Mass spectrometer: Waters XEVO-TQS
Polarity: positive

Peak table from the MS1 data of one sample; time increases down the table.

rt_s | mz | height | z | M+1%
342 | 218.921 | 2.0e7 | - | -
342 | 219.049 | 1.9e7 | - | -
342 | 219.305 | 1.9e7 | - | -
342 | 219.369 | 1.9e7 | - | -
342 | 219.434 | 1.9e7 | - | -
342 | 218.857 | 1.8e7 | - | -
342 | 218.729 | 1.8e7 | - | -
342 | 219.498 | 1.6e7 | - | -
342 | 99.999 | 1.5e7 | - | -
342 | 218.793 | 1.4e7 | - | -
342 | 218.665 | 1.0e7 | - | -
342 | 233.778 | 9.5e6 | - | -
342 | 233.842 | 8.7e6 | - | -
342 | 148.991 | 8.5e6 | - | -
342 | 234.162 | 7.2e6 | - | -
342 | 234.290 | 6.2e6 | - | -
342 | 220.266 | 4.8e6 | - | -
342 | 117.867 | 4.1e6 | - | -
344 | 147.134 | 2.7e7 | - | -
344 | 146.942 | 2.6e7 | - | -
344 | 147.262 | 2.0e7 | - | -
344 | 233.649 | 7.0e6 | - | -
344 | 178.450 | 6.0e6 | - | -
344 | 220.138 | 5.0e6 | - | -
344 | 56.257 | 3.9e6 | - | -
344 | 128.690 | 3.9e6 | - | -
344 | 220.202 | 3.0e6 | - | -
346 | 146.622 | 2.5e7 | - | -
346 | 146.366 | 5.2e6 | - | -
346 | 170.829 | 4.5e6 | - | -
346 | 239.349 | 3.7e6 | - | -
346 | 234.994 | 3.6e6 | - | -
346 | 236.467 | 3.6e6 | - | -
348 | 144.893 | 5.9e7 | - | -
348 | 147.006 | 2.7e7 | - | -
348 | 146.750 | 2.7e7 | - | -
348 | 146.430 | 1.5e7 | - | -
348 | 74.190 | 7.0e6 | - | -
348 | 239.093 | 6.1e6 | - | -
348 | 279.818 | 5.8e6 | - | -
348 | 279.882 | 5.7e6 | - | -
348 | 194.331 | 5.5e6 | - | -
348 | 73.549 | 5.4e6 | - | -
348 | 238.900 | 5.2e6 | - | -
348 | 171.085 | 4.6e6 | - | -
348 | 216.744 | 4.5e6 | - | -
348 | 149.888 | 4.3e6 | - | -
348 | 150.144 | 4.3e6 | - | -
348 | 69.194 | 3.9e6 | - | -
348 | 146.046 | 3.7e6 | - | -
348 | 68.554 | 3.6e6 | - | -
350 | 144.957 | 5.6e7 | - | -
350 | 147.070 | 2.5e7 | - | -
350 | 146.558 | 2.3e7 | - | -
350 | 100.192 | 1.3e7 | - | -
350 | 217.384 | 6.1e6 | - | -
350 | 217.064 | 5.7e6 | - | -
350 | 217.128 | 5.6e6 | - | -
350 | 217.000 | 5.3e6 | - | -
350 | 216.936 | 4.9e6 | - | -
350 | 69.258 | 4.6e6 | - | -
350 | 150.208 | 4.6e6 | - | -
350 | 145.789 | 4.1e6 | - | -
350 | 146.110 | 4.0e6 | - | -
350 | 129.139 | 3.9e6 | - | -
350 | 181.780 | 3.5e6 | - | -
350 | 114.089 | 3.3e6 | - | -
352 | 100.384 | 8.9e6 | - | -
352 | 74.318 | 6.7e6 | - | -
352 | 233.521 | 5.7e6 | - | -
352 | 217.320 | 5.1e6 | - | -
352 | 239.028 | 4.4e6 | - | -
352 | 171.149 | 4.2e6 | - | -
352 | 128.883 | 4.1e6 | - | -
352 | 194.715 | 2.7e6 | - | -
354 | 144.765 | 5.7e7 | - | -
354 | 145.149 | 5.2e7 | - | -
354 | 146.878 | 2.8e7 | - | -
354 | 144.381 | 1.5e7 | - | -
354 | 147.326 | 1.3e7 | - | -
354 | 99.743 | 1.2e7 | - | -
354 | 329.635 | 8.5e6 | - | -
354 | 147.390 | 7.7e6 | - | -
354 | 69.066 | 4.5e6 | - | -
354 | 216.808 | 4.3e6 | - | -
354 | 128.755 | 3.9e6 | - | -
354 | 254.013 | 3.5e6 | - | -
354 | 145.597 | 3.2e6 | - | -
356 | 145.021 | 6.6e7 | - | -
356 | 144.829 | 6.2e7 | - | -
356 | 144.701 | 5.9e7 | - | -
356 | 145.085 | 5.7e7 | - | -
356 | 144.637 | 5.6e7 | - | -
356 | 144.573 | 5.0e7 | - | -
356 | 145.213 | 4.8e7 | - | -
356 | 144.509 | 4.7e7 | - | -
356 | 144.445 | 3.4e7 | - | -
356 | 146.814 | 2.7e7 | - | -
356 | 146.686 | 2.6e7 | - | -
356 | 147.198 | 2.4e7 | - | -
356 | 145.341 | 2.3e7 | - | -
356 | 146.494 | 2.1e7 | - | -
356 | 73.805 | 7.7e6 | - | -
356 | 321.503 | 7.6e6 | - | -
356 | 73.613 | 7.2e6 | - | -
356 | 74.254 | 7.0e6 | - | -
356 | 321.567 | 6.5e6 | - | -
356 | 216.872 | 5.6e6 | - | -
356 | 233.457 | 5.6e6 | - | -
356 | 320.735 | 5.4e6 | - | -
356 | 68.682 | 4.7e6 | - | -
356 | 221.739 | 4.7e6 | - | -
356 | 145.661 | 4.2e6 | - | -
358 | 145.277 | 3.7e7 | - | -
358 | 321.183 | 9.4e6 | - | -
358 | 73.934 | 8.6e6 | - | -
358 | 320.991 | 8.5e6 | - | -
358 | 74.126 | 7.4e6 | - | -
358 | 235.571 | 7.2e6 | - | -
358 | 320.799 | 6.6e6 | - | -
358 | 235.442 | 5.3e6 | - | -
358 | 193.755 | 4.9e6 | - | -
358 | 299.028 | 3.9e6 | - | -
360 | 214.183 | 2.6e7 | - | -
360 | 214.247 | 2.5e7 | - | -
360 | 214.119 | 2.4e7 | - | -
360 | 213.990 | 2.2e7 | - | -
360 | 213.862 | 2.1e7 | - | -
360 | 100.064 | 1.4e7 | - | -
360 | 213.670 | 1.2e7 | - | -
360 | 359.922 | 1.0e7 | - | -
360 | 360.050 | 9.5e6 | - | -
360 | 321.311 | 8.3e6 | - | -
360 | 235.507 | 7.6e6 | - | -
360 | 280.267 | 6.8e6 | - | -
360 | 252.156 | 6.2e6 | - | -
360 | 233.585 | 6.1e6 | - | -
360 | 279.626 | 6.0e6 | - | -
360 | 363.059 | 5.9e6 | - | -
360 | 55.681 | 5.5e6 | - | -
360 | 362.099 | 5.2e6 | - | -
360 | 100.448 | 4.9e6 | - | -
360 | 362.931 | 4.6e6 | - | -
360 | 299.092 | 4.5e6 | - | -
360 | 56.193 | 4.4e6 | - | -
360 | 145.918 | 4.0e6 | - | -
360 | 282.892 | 3.8e6 | - | -
362 | 343.402 | 1.4e7 | - | -
362 | 361.459 | 1.0e7 | - | -
362 | 359.602 | 1.0e7 | - | -
362 | 359.538 | 9.9e6 | - | -
362 | 251.964 | 5.4e6 | - | -
362 | 361.651 | 5.2e6 | - | -
362 | 343.786 | 5.1e6 | - | -
362 | 298.900 | 4.7e6 | - | -
362 | 344.298 | 3.6e6 | - | -
362 | 55.616 | 3.4e6 | - | -
362 | 252.860 | 3.3e6 | - | -
362 | 114.025 | 3.3e6 | - | -
364 | 358.449 | 1.9e7 | - | -
364 | 343.274 | 1.6e7 | - | -
364 | 343.338 | 1.5e7 | - | -
364 | 360.434 | 1.5e7 | - | -
364 | 359.474 | 1.4e7 | - | -
364 | 343.466 | 1.4e7 | - | -
364 | 360.242 | 8.6e6 | - | -
364 | 359.666 | 8.2e6 | - | -
364 | 280.331 | 7.1e6 | - | -
364 | 252.028 | 6.0e6 | - | -
364 | 280.459 | 6.0e6 | - | -
364 | 343.978 | 5.8e6 | - | -
364 | 343.658 | 5.7e6 | - | -
364 | 251.900 | 5.6e6 | - | -
364 | 252.220 | 5.1e6 | - | -
364 | 251.771 | 5.1e6 | - | -
364 | 299.284 | 4.6e6 | - | -
364 | 298.964 | 4.3e6 | - | -
366 | 100.320 | 1.4e7 | - | -
366 | 178.257 | 9.6e6 | - | -
366 | 359.794 | 9.4e6 | - | -
366 | 99.615 | 8.9e6 | - | -
366 | 360.306 | 8.7e6 | - | -
366 | 359.730 | 7.9e6 | - | -
366 | 280.203 | 5.9e6 | - | -
366 | 252.284 | 4.8e6 | - | -
366 | 362.739 | 4.7e6 | - | -
366 | 362.675 | 4.4e6 | - | -
366 | 343.914 | 4.4e6 | - | -
366 | 363.251 | 4.2e6 | - | -
368 | 343.018 | 2.2e7 | - | -
368 | 359.410 | 1.9e7 | - | -
368 | 360.562 | 1.9e7 | - | -
368 | 361.331 | 1.5e7 | - | -
368 | 99.935 | 1.3e7 | - | -
368 | 361.395 | 1.2e7 | - | -
368 | 344.811 | 1.2e7 | - | -
368 | 99.679 | 1.2e7 | - | -
368 | 345.259 | 9.6e6 | - | -
368 | 359.986 | 9.4e6 | - | -
368 | 359.858 | 8.6e6 | - | -
